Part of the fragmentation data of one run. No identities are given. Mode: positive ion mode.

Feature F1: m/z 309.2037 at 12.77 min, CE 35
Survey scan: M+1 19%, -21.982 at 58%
{309.2049, 999}, {285.1846, 94}, {210.8225, 92}, {72.8744, 90}

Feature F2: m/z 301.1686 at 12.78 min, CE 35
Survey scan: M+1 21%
{84.9600, 999}, {301.1701, 944}, {286.9335, 457}, {56.9651, 369}, {273.1744, 320}, {72.0551, 318}, {183.0168, 284}, {180.9062, 277}

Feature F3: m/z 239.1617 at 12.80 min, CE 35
{239.1628, 999}, {203.8828, 161}, {93.9890, 154}, {126.0913, 151}, {59.0836, 136}, {57.0701, 136}

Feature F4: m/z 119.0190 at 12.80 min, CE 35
{91.0545, 999}, {67.0041, 832}, {96.0662, 795}, {94.9306, 756}

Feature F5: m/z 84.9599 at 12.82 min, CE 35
{58.0827, 999}, {56.9651, 920}, {50.9247, 684}, {50.9184, 617}

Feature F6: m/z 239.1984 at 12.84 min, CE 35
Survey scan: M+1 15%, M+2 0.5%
{239.1991, 999}, {67.8993, 92}, {216.8519, 86}, {81.0704, 83}, {56.0304, 81}, {80.8737, 80}

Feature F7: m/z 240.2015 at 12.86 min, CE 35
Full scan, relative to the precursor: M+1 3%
{240.2023, 999}, {80.9136, 591}, {50.0126, 482}, {124.9145, 479}

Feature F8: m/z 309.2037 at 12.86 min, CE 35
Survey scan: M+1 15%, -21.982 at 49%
{309.2053, 999}, {175.7168, 154}, {300.5184, 152}, {197.4692, 145}, {72.0561, 143}, {84.1458, 142}, {235.7630, 139}, {103.2041, 139}, {103.1665, 137}, {91.5711, 134}, {52.3315, 132}, {53.1255, 125}, {50.3363, 118}

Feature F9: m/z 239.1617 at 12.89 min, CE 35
{239.1626, 999}, {81.0704, 390}, {73.0471, 349}, {91.0854, 297}, {95.0859, 286}, {127.0907, 280}, {69.9030, 264}

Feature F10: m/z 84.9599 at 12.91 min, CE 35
{60.6319, 999}, {61.4459, 924}, {54.2993, 908}

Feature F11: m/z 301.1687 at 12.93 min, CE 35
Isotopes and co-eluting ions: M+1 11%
{301.1700, 999}, {84.9601, 510}, {149.9936, 455}, {150.0023, 396}, {273.1743, 396}, {149.9425, 319}, {56.9650, 318}, {161.0132, 316}, {102.8853, 311}, {149.9764, 283}, {71.9174, 255}, {69.0700, 239}

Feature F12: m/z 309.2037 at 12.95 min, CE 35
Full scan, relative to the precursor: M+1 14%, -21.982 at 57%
{309.2045, 999}, {148.9798, 159}, {80.9823, 141}, {61.9610, 136}, {73.0571, 129}, {103.9092, 125}

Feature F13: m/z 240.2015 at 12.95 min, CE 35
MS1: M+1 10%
{173.5469, 999}, {240.2021, 719}, {128.7892, 490}, {76.3889, 440}, {73.5982, 437}, {50.2534, 419}, {163.5366, 408}, {116.7715, 403}, {114.7446, 401}, {194.1480, 390}, {61.1660, 388}, {60.1031, 384}, {157.5912, 364}, {229.6850, 363}, {80.4014, 359}

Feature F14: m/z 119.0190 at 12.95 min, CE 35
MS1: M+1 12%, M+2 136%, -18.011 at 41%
{91.0546, 999}, {68.9826, 731}, {74.9184, 575}, {55.8041, 536}

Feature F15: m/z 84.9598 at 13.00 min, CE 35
{60.1200, 999}, {56.0497, 992}, {61.3375, 917}

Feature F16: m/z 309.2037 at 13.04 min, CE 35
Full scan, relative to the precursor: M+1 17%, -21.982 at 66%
{309.2052, 999}, {129.4030, 146}, {56.3103, 139}, {110.1290, 130}, {65.8034, 128}, {154.6815, 126}, {99.8300, 120}, {55.7266, 118}, {76.8035, 109}

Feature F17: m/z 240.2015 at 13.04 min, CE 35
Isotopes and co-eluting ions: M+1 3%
{240.2023, 999}, {105.8844, 518}, {94.8851, 479}, {111.8755, 477}, {135.9663, 471}, {195.0513, 465}

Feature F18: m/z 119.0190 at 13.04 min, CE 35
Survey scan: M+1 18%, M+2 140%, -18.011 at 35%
{105.0037, 999}, {91.0544, 841}, {69.0597, 798}, {90.0330, 789}

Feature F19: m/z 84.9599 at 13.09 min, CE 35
{58.6537, 999}, {66.7832, 977}, {80.8618, 962}, {67.1472, 942}, {55.5579, 877}

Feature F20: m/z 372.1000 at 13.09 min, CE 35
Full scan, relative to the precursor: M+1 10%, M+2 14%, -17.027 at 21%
{73.0472, 999}, {91.0579, 910}, {356.0716, 688}, {286.0110, 604}, {285.0110, 373}, {269.9784, 187}, {92.0572, 161}, {355.0707, 132}, {74.0466, 119}, {268.9793, 113}, {92.0608, 82}, {300.0632, 69}, {299.0614, 59}, {74.0506, 57}, {129.0549, 49}, {304.0228, 47}, {147.0659, 47}, {162.8822, 41}, {267.9983, 41}, {75.0262, 41}, {61.0107, 40}, {101.0602, 40}, {339.4066, 39}, {111.0444, 39}, {358.0504, 38}, {127.0393, 38}, {72.9520, 38}, {149.0457, 38}, {203.0096, 37}, {221.1033, 37}

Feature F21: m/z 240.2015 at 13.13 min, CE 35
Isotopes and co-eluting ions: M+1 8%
{173.5363, 999}, {240.2026, 792}, {101.1089, 401}, {145.2381, 389}, {72.2133, 389}, {126.8455, 387}, {84.3463, 375}, {161.2465, 354}, {124.3647, 344}, {52.8627, 343}

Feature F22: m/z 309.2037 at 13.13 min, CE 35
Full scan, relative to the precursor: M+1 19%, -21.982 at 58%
{309.2046, 999}, {291.0320, 185}, {242.2388, 179}, {109.8906, 157}, {91.0974, 148}, {131.0487, 136}, {126.0028, 131}

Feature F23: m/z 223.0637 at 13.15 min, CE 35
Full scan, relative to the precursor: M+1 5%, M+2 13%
{209.0126, 999}, {149.0239, 612}, {223.0643, 360}, {73.0471, 323}, {73.0285, 151}, {214.8262, 148}

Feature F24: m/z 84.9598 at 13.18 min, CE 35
{56.9650, 999}, {61.6880, 685}, {79.7359, 656}, {59.6962, 638}, {61.2571, 632}, {80.8497, 619}, {63.7735, 602}, {57.9922, 571}

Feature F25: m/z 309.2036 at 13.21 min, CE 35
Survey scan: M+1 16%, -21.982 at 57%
{309.2043, 999}, {159.8184, 170}, {104.9622, 167}, {163.9827, 167}, {246.8854, 160}, {251.8389, 159}, {132.0025, 152}

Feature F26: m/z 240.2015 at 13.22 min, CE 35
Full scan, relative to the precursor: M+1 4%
{240.2021, 999}, {197.9939, 913}, {156.0860, 891}, {113.8771, 865}, {114.0725, 835}, {105.0251, 767}

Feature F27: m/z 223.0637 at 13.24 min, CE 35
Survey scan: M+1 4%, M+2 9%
{209.0121, 999}, {223.0648, 368}, {73.0470, 236}, {149.0237, 207}, {91.0627, 141}, {85.0020, 132}, {57.9185, 128}, {57.0701, 125}

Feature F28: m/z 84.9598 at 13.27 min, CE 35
{56.9651, 999}, {56.0101, 750}, {80.9258, 738}, {79.6272, 727}, {71.5767, 709}, {74.1439, 706}, {66.4471, 671}, {54.8378, 663}

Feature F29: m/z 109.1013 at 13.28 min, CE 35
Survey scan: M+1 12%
{67.0546, 999}, {109.1015, 511}

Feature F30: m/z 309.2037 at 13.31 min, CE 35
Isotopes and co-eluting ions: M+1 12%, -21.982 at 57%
{309.2047, 999}, {285.2245, 160}, {172.3220, 150}, {220.6196, 147}, {56.3522, 145}, {152.2621, 142}, {84.4409, 140}, {257.5671, 138}, {82.4462, 130}, {73.1566, 127}, {69.8198, 126}, {149.8175, 125}, {111.8312, 120}

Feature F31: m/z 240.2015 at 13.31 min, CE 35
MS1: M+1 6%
{173.5486, 999}, {82.2609, 766}, {208.7086, 759}, {175.3338, 731}, {94.2285, 693}, {159.9650, 684}, {51.1332, 679}, {240.2037, 639}, {99.4615, 637}, {81.2024, 635}, {60.1752, 633}, {231.3812, 626}, {70.5212, 623}, {190.8738, 615}, {71.2178, 608}

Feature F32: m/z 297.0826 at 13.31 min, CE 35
{283.0316, 999}, {267.0005, 960}, {73.0470, 540}, {281.0518, 520}, {195.2213, 193}

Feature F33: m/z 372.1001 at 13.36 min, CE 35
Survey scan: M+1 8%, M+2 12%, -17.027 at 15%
{73.0472, 999}, {91.0578, 905}, {356.0717, 646}, {286.0108, 620}, {285.0110, 392}, {269.9791, 256}, {74.0469, 161}, {268.9793, 133}, {355.0709, 119}, {92.0572, 117}, {74.0505, 71}, {92.0607, 64}, {300.0618, 62}, {111.0443, 60}, {267.0000, 47}, {299.0629, 36}, {129.0549, 31}, {149.0455, 31}, {289.3387, 31}, {58.8916, 28}, {232.8214, 28}, {161.9833, 26}

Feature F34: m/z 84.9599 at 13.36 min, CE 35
{56.9651, 999}, {73.5848, 754}

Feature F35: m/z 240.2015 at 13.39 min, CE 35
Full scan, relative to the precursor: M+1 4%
{240.2023, 999}, {61.3385, 606}, {129.7787, 542}, {50.3962, 528}, {223.1257, 509}, {105.5573, 508}, {110.1978, 479}, {77.6761, 475}, {180.9309, 467}, {77.7642, 430}

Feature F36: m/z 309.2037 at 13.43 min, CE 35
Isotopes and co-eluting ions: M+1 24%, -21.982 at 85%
{309.2043, 999}, {91.9195, 198}, {226.0477, 165}, {79.0192, 153}, {231.0036, 145}

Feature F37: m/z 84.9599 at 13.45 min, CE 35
{64.3376, 999}, {78.0697, 988}, {73.5688, 972}, {80.9216, 917}

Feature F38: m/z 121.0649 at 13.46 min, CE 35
{84.9602, 999}, {56.9650, 369}, {121.0656, 155}, {109.1505, 144}, {101.0358, 133}, {102.9706, 125}, {104.1028, 124}, {59.0444, 117}

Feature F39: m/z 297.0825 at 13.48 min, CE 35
{283.0319, 999}, {267.0002, 931}, {73.0473, 705}, {281.0527, 567}, {91.0575, 335}, {265.0211, 267}, {95.0858, 213}, {208.1234, 164}, {66.9341, 164}, {59.0507, 146}

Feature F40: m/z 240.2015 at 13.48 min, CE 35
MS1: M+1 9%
{198.9057, 999}, {72.0287, 911}, {193.9607, 864}, {62.0342, 850}, {210.0735, 834}

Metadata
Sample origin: Vibrio cholerae
MS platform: Thermo Fusion Orbitrap
Study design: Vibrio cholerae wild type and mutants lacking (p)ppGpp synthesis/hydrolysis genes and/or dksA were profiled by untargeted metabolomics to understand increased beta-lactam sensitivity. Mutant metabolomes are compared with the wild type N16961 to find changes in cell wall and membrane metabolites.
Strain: N16961 background
Material: bacterial cells
Method: rp pos
Sample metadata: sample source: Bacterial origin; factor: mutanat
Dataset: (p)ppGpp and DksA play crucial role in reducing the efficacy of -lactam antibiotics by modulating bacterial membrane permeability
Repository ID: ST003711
